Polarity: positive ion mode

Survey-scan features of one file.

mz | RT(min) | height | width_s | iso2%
575.261 | 11.26 | 1.7e1 | 4 | -
619.254 | 11.27 | 5.7e1 | 4 | -
547.292 | 11.27 | 5.7e1 | 4 | -
546.793 | 11.27 | 5.1e1 | 3 | -
287.631 | 11.27 | 4.7e1 | 6 | -
502.334 | 11.27 | 3.9e1 | 4 | -
549.299 | 11.27 | 3.8e1 | 3 | -
806.967 | 11.27 | 2.4e1 | 4 | -
287.128 | 11.27 | 1.8e1 | 4 | -
412.211 | 11.28 | 7.1e1 | 5 | -
1154.537 | 11.28 | 2.8e1 | 6 | -
128.954 | 11.28 | 2.7e1 | 13 | -
1120.604 | 11.29 | 3.9e1 | 4 | 89
186.960 | 11.30 | 3.3e1 | 4 | -
597.313 | 11.30 | 2.9e1 | 4 | -
535.218 | 11.31 | 3.3e1 | 5 | -
639.199 | 11.31 | 2.8e1 | 3 | -
143.965 | 11.31 | 2.0e1 | 12 | -
674.192 | 11.31 | 1.6e1 | 5 | -
582.274 | 11.31 | 2.6e1 | 5 | -
495.188 | 11.31 | 2.4e1 | 5 | -
100.508 | 11.32 | 2.9e1 | 11 | -
560.384 | 11.34 | 6.3e1 | 4 | -
440.278 | 11.34 | 4.7e1 | 4 | -
243.212 | 11.34 | 3.0e1 | 5 | -
279.230 | 11.34 | 2.7e1 | 5 | -
532.352 | 11.35 | 7.1e1 | 4 | -
511.275 | 11.35 | 5.2e1 | 4 | -
569.244 | 11.35 | 3.9e1 | 3 | -
571.247 | 11.35 | 3.2e1 | 5 | -
543.785 | 11.35 | 3.1e1 | 3 | -
617.239 | 11.35 | 3.0e1 | 8 | -
553.272 | 11.35 | 2.0e1 | 4 | -
546.350 | 11.36 | 6.2e1 | 5 | -
544.273 | 11.36 | 5.8e1 | 4 | -
1036.598 | 11.36 | 5.5e1 | 3 | -
545.261 | 11.36 | 2.2e1 | 4 | -
542.778 | 11.36 | 2.2e1 | 4 | -
570.240 | 11.36 | 2.2e1 | 3 | -
286.124 | 11.36 | 1.8e1 | 6 | -
568.239 | 11.37 | 5.8e1 | 6 | -
515.322 | 11.37 | 3.2e1 | 3 | -
186.965 | 11.37 | 2.7e1 | 3 | -
269.180 | 11.37 | 2.1e1 | 4 | -
229.142 | 11.37 | 1.7e1 | 4 | -
696.425 | 11.37 | 3.8e1 | 4 | -
275.205 | 11.37 | 1.6e1 | 3 | -
368.159 | 11.38 | 2.3e1 | 5 | -
732.297 | 11.38 | 2.2e1 | 4 | -
263.239 | 11.39 | 3.4e1 | 5 | -
115.968 | 11.39 | 2.6e1 | 10 | -
368.151 | 11.39 | 2.1e1 | 4 | -
184.990 | 11.43 | 2.2e1 | 4 | -
468.131 | 11.45 | 1.6e1 | 4 | -
559.176 | 11.46 | 6.4e1 | 5 | -
537.306 | 11.46 | 3.8e1 | 3 | -
229.049 | 11.47 | 7.3e1 | 4 | -
558.174 | 11.47 | 6.9e1 | 5 | -
275.205 | 11.47 | 5.4e1 | 4 | -
293.215 | 11.47 | 5.1e1 | 3 | -
469.130 | 11.47 | 4.8e1 | 7 | -
506.271 | 11.47 | 4.8e1 | 4 | -
533.216 | 11.47 | 3.0e1 | 2 | -
211.038 | 11.47 | 2.8e1 | 4 | -
217.199 | 11.47 | 1.7e1 | 4 | -
500.276 | 11.48 | 7.4e1 | 5 | -
275.201 | 11.48 | 6.7e1 | 5 | -
534.216 | 11.48 | 4.5e1 | 4 | -
1031.493 | 11.48 | 4.2e1 | 3 | -
1063.428 | 11.48 | 3.9e1 | 4 | -
991.489 | 11.48 | 3.9e1 | 3 | -
1033.503 | 11.48 | 3.6e1 | 5 | -
532.215 | 11.48 | 3.6e1 | 4 | -
410.198 | 11.48 | 3.5e1 | 3 | -
993.511 | 11.48 | 3.5e1 | 4 | -
467.127 | 11.48 | 3.1e1 | 4 | -
300.974 | 11.48 | 2.2e1 | 4 | -
302.979 | 11.48 | 2.0e1 | 4 | -
992.511 | 11.48 | 2.0e1 | 3 | -
1005.529 | 11.48 | 1.8e1 | 5 | -
337.275 | 11.48 | 5.8e1 | 4 | -
558.181 | 11.48 | 5.8e1 | 5 | -
392.187 | 11.48 | 3.4e1 | 3 | -
501.288 | 11.48 | 2.6e1 | 5 | -
958.512 | 11.48 | 2.3e1 | 4 | -
1037.478 | 11.48 | 2.2e1 | 5 | -
247.058 | 11.48 | 2.0e1 | 5 | -
561.182 | 11.49 | 7.8e1 | 5 | 63
471.252 | 11.49 | 6.4e1 | 5 | -
471.153 | 11.49 | 5.7e1 | 3 | -
560.186 | 11.49 | 4.5e1 | 5 | -
1068.462 | 11.50 | 3.8e1 | 4 | -
508.284 | 11.51 | 5.8e1 | 6 | -
541.760 | 11.51 | 3.9e1 | 4 | -
567.208 | 11.51 | 1.6e1 | 3 | -
1019.622 | 11.51 | 1.6e1 | 3 | -
1048.586 | 11.52 | 4.8e1 | 4 | -
540.758 | 11.52 | 4.0e1 | 4 | -
558.292 | 11.52 | 2.3e1 | 4 | -
524.023 | 11.52 | 2.3e1 | 3 | -
1071.076 | 11.52 | 1.8e1 | 3 | -
521.876 | 11.53 | 3.9e1 | 4 | -
240.103 | 11.53 | 3.1e1 | 4 | -
287.127 | 11.53 | 2.4e1 | 4 | -
519.521 | 11.53 | 2.1e1 | 5 | -
287.628 | 11.53 | 7.3e1 | 4 | -
547.297 | 11.53 | 5.5e1 | 3 | -
619.254 | 11.53 | 4.5e1 | 5 | -
1063.651 | 11.53 | 2.7e1 | 3 | -
289.632 | 11.53 | 2.1e1 | 4 | -
104.105 | 11.53 | 1.8e1 | 3 | -
143.960 | 11.53 | 1.7e1 | 7 | -
576.265 | 11.54 | 2.9e1 | 3 | -
184.076 | 11.54 | 2.2e1 | 2 | -
139.992 | 11.55 | 3.5e1 | 5 | -
184.988 | 11.55 | 2.2e1 | 6 | -
111.522 | 11.57 | 2.5e1 | 7 | -
128.955 | 11.57 | 2.2e1 | 8 | -
635.208 | 11.58 | 8.0e1 | 4 | -
633.201 | 11.58 | 7.6e1 | 5 | -
601.268 | 11.58 | 6.6e1 | 5 | -
581.297 | 11.58 | 3.7e1 | 4 | -
423.278 | 11.59 | 4.9e1 | 4 | -
581.287 | 11.59 | 4.8e1 | 4 | -
405.266 | 11.59 | 3.8e1 | 4 | -
1146.507 | 11.59 | 2.7e1 | 3 | -
545.788 | 11.59 | 2.7e1 | 4 | -
515.325 | 11.59 | 6.9e1 | 4 | -
571.247 | 11.59 | 5.6e1 | 5 | -
311.031 | 11.59 | 4.1e1 | 5 | -
1147.517 | 11.59 | 3.9e1 | 4 | -
596.316 | 11.59 | 3.8e1 | 4 | -
501.284 | 11.59 | 2.5e1 | 5 | -
1084.566 | 11.59 | 2.4e1 | 3 | -
530.245 | 11.59 | 1.7e1 | 6 | -
243.212 | 11.60 | 8.1e1 | 4 | -
632.192 | 11.60 | 4.3e1 | 4 | -
516.319 | 11.60 | 3.3e1 | 5 | -
309.026 | 11.60 | 2.9e1 | 5 | -
569.736 | 11.60 | 1.9e1 | 2 | -
569.242 | 11.61 | 8.2e1 | 5 | -
262.229 | 11.61 | 6.0e1 | 3 | -
545.269 | 11.61 | 5.1e1 | 4 | -
799.437 | 11.61 | 3.3e1 | 4 | -
610.242 | 11.61 | 2.8e1 | 4 | -
269.179 | 11.61 | 2.4e1 | 5 | -
277.136 | 11.61 | 1.8e1 | 5 | -
929.418 | 11.61 | 1.6e1 | 4 | -
409.181 | 11.61 | 1.6e1 | 5 | -
309.206 | 11.62 | 3.6e1 | 5 | -
329.273 | 11.62 | 2.3e1 | 4 | -
309.212 | 11.63 | 2.8e1 | 4 | -
158.962 | 11.66 | 4.0e1 | 6 | -
115.969 | 11.66 | 1.9e1 | 5 | -
313.276 | 11.67 | 2.1e1 | 3 | -
677.372 | 11.68 | 3.6e1 | 5 | -
141.958 | 11.68 | 3.1e1 | 6 | -
112.519 | 11.69 | 1.8e1 | 7 | -
651.226 | 11.70 | 4.7e1 | 4 | -
561.286 | 11.70 | 1.6e1 | 4 | -
140.999 | 11.70 | 1.6e1 | 6 | -
280.235 | 11.71 | 6.3e1 | 4 | -
353.161 | 11.71 | 2.3e1 | 3 | -
113.016 | 11.72 | 1.9e1 | 18 | -
130.967 | 11.72 | 1.8e1 | 11 | -
332.332 | 11.75 | 2.4e1 | 4 | -
101.072 | 11.75 | 1.6e1 | 3 | -
154.990 | 11.76 | 1.8e1 | 4 | -
504.268 | 11.77 | 2.7e1 | 6 | -
478.295 | 11.77 | 2.6e1 | 4 | -
544.263 | 11.77 | 2.1e1 | 6 | -
504.277 | 11.78 | 2.0e1 | 3 | -
350.157 | 11.78 | 1.7e1 | 6 | -
1102.562 | 11.78 | 1.6e1 | 6 | -
139.989 | 11.79 | 5.0e1 | 18 | -
1102.807 | 11.79 | 3.1e1 | 4 | -
1103.564 | 11.80 | 2.9e1 | 4 | -
141.964 | 11.81 | 4.7e1 | 5 | -
1104.320 | 11.81 | 1.7e1 | 3 | -
158.964 | 11.81 | 5.6e1 | 52 | -
545.396 | 11.81 | 3.8e1 | 4 | -
110.019 | 11.81 | 2.8e1 | 45 | -
909.494 | 11.81 | 2.2e1 | 4 | -
128.951 | 11.81 | 1.9e1 | 4 | -
140.995 | 11.81 | 1.9e1 | 7 | -
494.330 | 11.82 | 2.7e1 | 3 | -
115.966 | 11.82 | 2.3e1 | 11 | -
523.282 | 11.83 | 3.8e1 | 6 | -
184.986 | 11.85 | 2.8e1 | 4 | -
498.352 | 11.86 | 3.8e1 | 3 | -
143.961 | 11.86 | 3.0e1 | 14 | -
518.318 | 11.86 | 2.0e1 | 4 | -
182.976 | 11.87 | 2.6e1 | 4 | -
561.189 | 11.89 | 2.9e1 | 3 | -
415.227 | 11.90 | 5.1e1 | 7 | -
465.262 | 11.90 | 3.7e1 | 5 | -
253.052 | 11.90 | 3.7e1 | 4 | -
523.264 | 11.90 | 3.6e1 | 5 | -
865.463 | 11.90 | 1.7e1 | 8 | -
455.225 | 11.91 | 5.3e1 | 10 | -
